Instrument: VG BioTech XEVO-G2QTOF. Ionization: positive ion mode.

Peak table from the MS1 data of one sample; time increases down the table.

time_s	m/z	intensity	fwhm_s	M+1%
82	319.102	1.2e2	4	-
82	115.039	3.0e2	7	-
82	277.034	2.7e2	6	-
82	145.048	2.2e2	9	-
82	99.043	1.9e2	7	-
82	352.135	1.5e2	7	-
82	405.014	1.2e2	2	-
82	182.080	5.7e2	5	-
82	202.177	3.6e2	2	-
82	238.925	1.6e2	5	-
82	215.132	1.4e2	5	-
83	188.091	5.4e2	3	-
83	130.966	4.4e2	6	-
83	128.946	1.2e2	6	-
83	199.146	1.4e2	4	-
84	310.083	3.9e2	3	-
84	233.058	3.4e2	7	-
84	182.989	1.6e2	2	-
84	116.071	1.5e2	3	-
84	190.108	1.2e2	7	-
84	162.021	3.0e2	8	-
84	186.117	1.6e2	2	-
84	340.081	1.3e2	3	-
84	203.054	1.2e2	3	-
85	135.945	3.4e2	4	-
85	204.030	2.7e2	2	-
85	113.964	2.2e2	2	-
85	98.987	2.2e2	3	-
85	381.069	1.9e2	5	-
85	186.113	1.7e2	4	-
85	172.097	4.7e2	8	-
85	163.940	2.0e2	5	-
85	231.093	1.7e2	2	-
85	310.093	4.2e2	2	-
86	127.037	2.8e2	3	-
86	160.098	2.0e2	2	-
86	405.005	1.7e2	1	-
86	144.139	1.4e2	4	-
86	344.093	3.0e2	7	-
86	204.034	2.4e2	2	-
86	97.027	1.9e2	2	-
86	145.053	1.8e2	4	-
87	145.929	1.4e2	4	-
87	139.961	1.2e2	3	-
87	269.149	5.6e2	6	-
87	482.109	1.9e2	3	-
87	193.922	1.9e2	2	-
87	156.969	1.6e2	6	-
87	187.912	1.3e2	4	-
87	139.039	1.4e2	2	-
88	188.126	2.4e2	6	-
88	158.002	2.2e2	6	-
88	343.104	1.2e2	6	-
88	163.045	1.2e2	1	-
88	161.964	1.2e2	3	-
88	154.086	3.5e2	4	-
88	157.013	2.8e2	8	-
88	381.080	1.7e2	4	-
88	269.153	5.3e2	5	-
88	162.077	2.9e2	6	-
88	189.036	2.4e2	3	-
88	163.938	2.0e2	2	-
88	223.063	1.4e2	4	-
88	381.075	1.2e2	2	-
89	193.932	2.4e2	8	-
89	142.123	1.8e2	3	-
89	199.153	3.5e2	3	-
89	204.027	1.8e2	2	-
89	101.060	1.4e2	5	-
89	261.059	1.4e2	5	-
89	109.027	1.3e2	5	-
89	174.112	1.7e2	9	-
91	201.957	2.1e2	3	-
91	228.124	1.6e2	4	-
91	144.102	5.9e2	7	-
91	137.062	2.2e2	2	-
91	172.092	1.6e2	4	-
91	142.120	1.3e2	3	-
91	144.065	1.2e2	9	-
92	120.066	2.4e2	4	-
92	143.035	1.8e2	8	-
92	138.999	1.7e2	4	-
92	158.153	1.2e2	3	-
92	345.092	1.2e2	3	-
92	172.061	2.4e2	3	-
92	158.045	2.1e2	9	-
92	275.990	1.4e2	3	-
92	130.008	1.8e2	2	-
92	123.056	1.4e2	6	-
92	115.035	1.2e2	3	-
92	129.017	4.1e2	15	-
92	174.109	1.2e2	5	-
93	184.982	1.6e2	2	-
93	282.112	1.2e2	3	-
93	201.954	2.3e2	2	-
93	182.985	2.1e2	11	-
93	291.944	2.0e2	1	-
93	158.004	1.7e2	3	-
93	163.942	1.6e2	1	-
93	225.195	1.2e2	3	-
93	174.077	1.8e2	2	-
93	160.094	1.8e2	1	-
93	143.036	1.7e2	2	-
93	188.131	1.4e2	2	-
94	153.057	1.2e2	4	-
94	204.033	1.2e2	2	-
94	163.939	2.5e2	5	-
94	158.117	2.0e2	2	-
94	291.954	2.0e2	4	-
94	130.007	1.7e2	4	-
94	145.049	1.7e2	5	-
94	186.956	4.2e2	8	-
94	147.029	1.5e2	3	-
95	344.081	5.0e2	4	-
95	172.059	1.8e2	1	-
95	118.941	1.8e2	7	-
95	242.064	1.7e2	2	-
95	200.167	4.2e2	2	-
95	228.123	1.4e2	2	-
95	178.084	1.6e2	9	-
95	129.052	1.3e2	3	-
95	241.152	4.5e2	4	-
95	142.086	2.7e2	7	-
95	182.989	2.2e2	6	-
95	405.013	1.7e2	4	-
95	211.063	1.2e2	3	-
96	182.085	5.0e2	2	-
96	202.145	1.9e2	5	-
96	225.196	1.8e2	2	-
96	97.966	1.5e2	3	-
96	98.984	4.3e2	5	-
96	251.141	2.4e2	1	-
96	157.015	2.1e2	2	-
96	113.101	2.0e2	2	-
96	132.137	1.6e2	8	-
96	159.971	1.5e2	3	-
96	189.039	1.4e2	6	-
96	228.967	3.0e2	7	-
96	146.080	2.6e2	9	-
96	346.115	2.0e2	4	-
96	256.129	1.7e2	4	-
96	113.961	1.7e2	3	-
97	186.959	4.2e2	2	-
97	143.958	2.0e2	6	-
97	123.052	2.1e2	6	-
97	242.067	1.9e2	6	-
97	256.133	1.8e2	4	-
97	294.183	3.0e2	5	-
97	181.052	1.4e2	8	-
97	275.992	1.3e2	2	-
98	160.107	4.6e2	2	-
98	294.193	3.8e2	3	-
98	269.149	1.8e2	1	-
98	277.070	1.8e2	5	-
98	332.137	1.7e2	4	-
98	118.944	1.4e2	6	-
98	238.925	1.2e2	4	-
98	98.988	1.2e2	3	-
98	201.952	1.4e2	4	-
98	145.929	2.4e2	4	-
98	160.095	1.7e2	3	-
99	135.948	2.7e2	7	-
99	346.126	2.6e2	6	-
99	110.008	1.5e2	8	-
99	171.992	1.4e2	5	-
99	381.075	1.2e2	3	-
99	193.070	1.2e2	4	-
100	148.059	2.8e2	14	-
100	184.988	1.7e2	6	-
100	215.908	1.4e2	5	-
100	248.037	1.3e2	5	-
100	664.134	1.2e2	3	-
101	180.138	1.5e2	4	-
101	96.959	1.5e2	10	-
101	169.976	1.3e2	4	-
101	157.014	1.6e2	10	-
101	97.968	1.5e2	5	-
102	232.154	2.6e2	5	-
102	188.125	1.8e2	4	-
102	163.942	3.9e2	2	-
102	113.964	2.1e2	5	-
102	193.931	2.0e2	8	-
102	428.030	1.5e2	3	-
102	200.057	1.2e2	2	-
103	135.943	3.3e2	4	-
103	172.061	2.9e2	9	-
103	182.983	2.6e2	6	-
103	197.904	1.4e2	5	-
103	664.118	1.3e2	8	-
103	190.071	4.1e2	13	-
103	227.138	2.4e2	12	-
104	204.033	1.9e2	8	-
104	128.951	3.7e2	20	-
104	230.139	3.6e2	7	-
104	116.071	2.2e2	2	-
104	230.158	2.1e2	5	-
104	293.033	1.8e2	3	-
104	200.127	1.7e2	9	-
104	232.148	1.3e2	4	-
104	211.062	1.2e2	7	-
105	174.111	1.8e2	11	-
105	228.120	1.6e2	10	-
105	128.105	2.8e2	5	-
105	202.073	2.3e2	6	-
105	153.076	1.7e2	7	-
106	136.075	5.1e2	7	-
106	251.644	3.9e2	7	-
106	308.088	3.8e2	7	-
106	140.109	2.0e2	4	-
106	166.061	1.7e2	4	-
106	286.091	1.5e2	9	-
106	191.044	1.2e2	7	-
106	101.020	1.2e2	5	-
108	251.634	2.9e2	8	-
108	156.065	2.2e2	10	-
108	242.626	2.0e2	7	-
108	117.053	1.4e2	5	-
108	226.068	1.3e2	9	-
109	170.045	5.9e2	7	-
109	206.085	3.1e2	7	-
110	133.099	2.3e2	8	-
110	206.009	2.0e2	9	-
110	179.069	1.7e2	5	-
110	110.018	1.3e2	12	-
111	168.066	2.1e2	11	-
111	200.052	2.0e2	7	-
111	154.050	2.0e2	7	-
111	228.124	1.9e2	5	-
111	215.101	1.4e2	5	-
111	201.036	1.2e2	8	-
112	230.154	2.7e2	8	-
112	268.103	2.6e2	5	-
112	135.043	1.9e2	4	-
112	147.075	1.6e2	3	-
112	147.929	1.3e2	13	-
113	149.062	2.0e2	3	-
113	174.077	1.9e2	15	-
113	435.208	1.6e2	5	-
113	294.152	1.4e2	9	-
114	322.093	3.1e2	4	-
114	339.069	2.8e2	9	-
114	160.097	2.6e2	13	-
114	143.959	1.8e2	6	-
114	174.069	1.6e2	5	-
114	355.098	1.5e2	8	-
114	405.099	1.3e2	8	-
114	212.090	4.3e2	6	-
114	129.054	1.6e2	4	-
114	115.038	1.4e2	15	-
115	152.058	4.2e2	4	-
115	186.076	4.2e2	6	-
115	284.095	3.2e2	3	-
115	307.155	1.6e2	7	-
115	179.073	1.3e2	6	-
115	267.099	1.2e2	4	-
117	130.051	2.4e2	3	-
117	143.037	1.8e2	6	-
117	364.231	3.1e2	5	-
117	97.027	1.3e2	7	-
118	322.149	3.3e2	7	-
118	399.062	1.8e2	7	-
118	184.061	1.7e2	7	-
118	334.156	1.2e2	5	-
118	325.141	5.9e2	4	-
118	146.060	4.8e2	3	18
118	346.113	4.6e2	4	-
118	258.145	3.9e2	2	-
118	253.127	3.2e2	5	-
118	415.102	2.3e2	7	-
118	236.092	1.4e2	9	-
118	257.105	1.2e2	6	-
119	137.060	3.1e2	4	-
119	216.081	2.8e2	4	-
119	198.087	2.4e2	6	-
119	187.063	2.1e2	3	-
119	170.080	1.9e2	10	-
119	169.979	1.8e2	5	-
119	113.965	1.8e2	6	-
119	151.036	1.8e2	4	-
119	171.028	1.5e2	3	-
119	211.064	1.5e2	5	-
119	120.078	1.4e2	3	-
119	348.077	1.2e2	7	-
119	291.082	5.4e2	4	-
119	165.055	4.0e2	6	-
119	298.184	2.5e2	3	-
119	422.114	2.3e2	4	-
119	85.029	2.2e2	3	-
119	220.068	1.7e2	2	-
119	332.103	1.5e2	3	-
119	138.092	3.5e2	3	-
119	188.092	3.1e2	3	-
119	175.058	1.4e2	7	-
119	142.084	1.3e2	7	-
120	145.049	4.4e2	3	-
120	283.165	4.3e2	4	-
120	166.087	3.8e2	11	-
120	132.103	2.9e2	3	-
120	180.142	2.3e2	2	-
120	183.063	1.7e2	4	-
120	182.089	1.3e2	5	-
120	208.048	1.2e2	4	-
121	173.569	3.8e2	4	-
121	212.091	3.4e2	4	-
121	123.045	1.6e2	10	-
121	142.090	1.2e2	5	-
121	306.156	5.6e2	9	-
121	468.155	4.8e2	5	-
121	124.036	4.5e2	3	-
121	200.169	2.2e2	3	-
121	182.082	2.0e2	6	-
121	179.075	1.7e2	10	-
121	275.111	1.5e2	9	-
121	286.093	1.2e2	8	-
122	306.104	4.6e2	4	-
122	124.041	4.6e2	3	-
122	363.160	3.8e2	7	-
122	222.098	2.9e2	4	-
122	216.085	2.9e2	3	-
122	173.045	1.5e2	6	-
122	349.098	1.5e2	8	-
123	180.137	2.8e2	5	-
123	258.165	2.7e2	5	-
123	163.060	2.1e2	5	-
123	85.026	2.0e2	7	-
123	185.093	1.9e2	4	-
123	181.097	1.8e2	8	-
123	330.104	1.3e2	7	-
123	318.040	5.3e2	5	-
123	172.059	4.5e2	5	-
123	474.106	4.4e2	5	-
123	171.992	2.6e2	14	-
123	300.182	2.5e2	13	-
123	261.036	1.8e2	5	-
123	156.099	1.6e2	7	-
123	209.072	1.3e2	6	-
123	320.049	1.2e2	7	-
125	145.049	4.1e2	4	-
125	127.039	3.7e2	17	-
125	98.984	3.2e2	4	-
125	400.141	2.3e2	6	-
125	287.109	1.9e2	5	-
125	240.156	1.8e2	6	-
125	474.150	1.6e2	15	-
125	620.218	1.4e2	8	-
125	89.508	1.2e2	7	-
126	327.118	5.3e2	6	-
126	158.001	3.5e2	10	-
126	141.054	2.6e2	5	-
126	309.110	2.5e2	4	-
126	620.206	2.3e2	11	-
126	310.185	2.1e2	6	-
126	474.114	2.1e2	9	-
126	111.019	1.5e2	23	-
126	221.089	1.3e2	4	-
126	322.140	1.2e2	8	-
127	251.133	5.8e2	6	-
127	209.041	3.2e2	6	-
127	227.091	2.0e2	8	-
127	281.114	2.0e2	8	-
127	474.093	1.9e2	12	-
127	172.096	1.7e2	11	-
127	216.082	1.3e2	3	-
127	180.103	3.1e2	2	-
127	361.181	2.9e2	6	-
127	281.110	2.3e2	8	-
127	184.133	2.0e2	3	-
127	349.090	1.7e2	15	-
128	166.051	1.4e2	9	-
128	603.216	3.7e2	8	-
128	190.048	2.4e2	7	-
128	451.146	2.0e2	4	-
128	150.074	1.3e2	6	-
129	409.048	4.4e2	6	-
129	796.121	3.1e2	7	-
129	137.025	2.3e2	7	-
129	388.129	1.9e2	9	-
129	460.214	1.8e2	7	-
129	155.033	1.4e2	10	-
129	141.048	1.3e2	7	-
130	798.122	4.5e2	7	56
130	197.043	3.0e2	6	-
130	135.046	2.0e2	7	-
130	145.029	2.0e2	3	-
130	127.072	2.0e2	7	-
130	131.071	1.2e2	16	-
131	179.032	4.4e2	5	-
131	313.087	4.0e2	10	-
131	161.024	2.6e2	5	-
131	418.174	2.3e2	6	-
131	337.082	2.2e2	5	-
131	577.123	2.1e2	5	-
131	309.097	1.9e2	11	-
131	127.038	1.6e2	34	-
131	338.094	1.5e2	7	-
133	371.140	3.7e2	7	-
133	125.067	2.0e2	11	-
133	113.060	1.8e2	9	-
134	341.085	5.3e2	5	18
134	234.113	5.2e2	5	-
